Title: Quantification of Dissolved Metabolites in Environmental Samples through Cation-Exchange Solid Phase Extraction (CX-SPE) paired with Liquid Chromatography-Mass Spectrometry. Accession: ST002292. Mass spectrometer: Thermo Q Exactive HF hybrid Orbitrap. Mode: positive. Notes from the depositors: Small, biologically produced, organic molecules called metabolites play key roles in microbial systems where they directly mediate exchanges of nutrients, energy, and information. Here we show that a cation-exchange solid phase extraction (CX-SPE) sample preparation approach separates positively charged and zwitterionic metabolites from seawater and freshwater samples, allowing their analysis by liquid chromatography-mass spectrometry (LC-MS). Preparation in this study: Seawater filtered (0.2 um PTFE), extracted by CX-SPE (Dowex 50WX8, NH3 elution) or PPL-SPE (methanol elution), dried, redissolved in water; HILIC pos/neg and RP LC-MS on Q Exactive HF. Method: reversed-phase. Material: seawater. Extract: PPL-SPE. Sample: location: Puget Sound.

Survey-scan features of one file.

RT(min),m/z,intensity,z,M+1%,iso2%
1.33,409.125,6.2e4,-,-,-
1.33,230.139,6.1e4,-,-,-
1.34,160.076,4.7e5,-,-,-
1.34,316.197,1.9e5,-,-,-
1.34,278.160,1.9e5,-,-,-
1.34,235.118,1.4e5,-,-,-
1.34,268.155,1.3e5,-,-,-
1.34,274.177,1.1e5,-,-,-
1.34,115.039,9.4e4,-,-,-
1.34,240.123,9.1e4,-,-,-
1.34,201.147,8.2e4,-,-,-
1.34,248.051,7.2e4,-,-,-
1.34,370.150,7.0e4,-,-,-
1.34,194.975,7.0e4,-,-,-
1.34,344.228,6.7e4,-,-,-
1.34,322.140,6.6e4,-,-,-
1.34,335.124,6.5e4,-,-,-
1.34,230.103,6.4e4,-,-,-
1.34,173.117,6.2e4,-,-,-
1.34,400.161,6.1e4,-,-,-
1.34,155.993,6.0e4,-,-,-
1.34,250.129,3.4e5,-,-,-
1.34,229.119,1.1e5,-,-,-
1.34,237.087,8.1e4,-,-,-
1.34,304.139,7.2e4,-,-,-
1.35,255.080,9.9e4,-,-,-
1.35,157.086,8.9e4,-,-,-
1.35,384.130,8.7e4,-,-,-
1.35,411.140,8.2e4,-,-,-
1.36,343.103,9.1e4,-,-,-
1.36,310.165,8.3e4,-,-,-
1.36,341.087,8.2e4,-,-,-
1.36,328.139,8.2e4,-,-,-
1.36,224.092,8.0e4,-,-,-
1.36,144.139,6.8e4,-,-,-
1.36,359.098,6.2e4,-,-,-
1.36,382.161,6.2e4,-,-,-
1.36,398.109,6.0e4,-,-,-
1.36,178.123,1.6e5,-,-,-
1.36,198.113,9.5e4,-,-,-
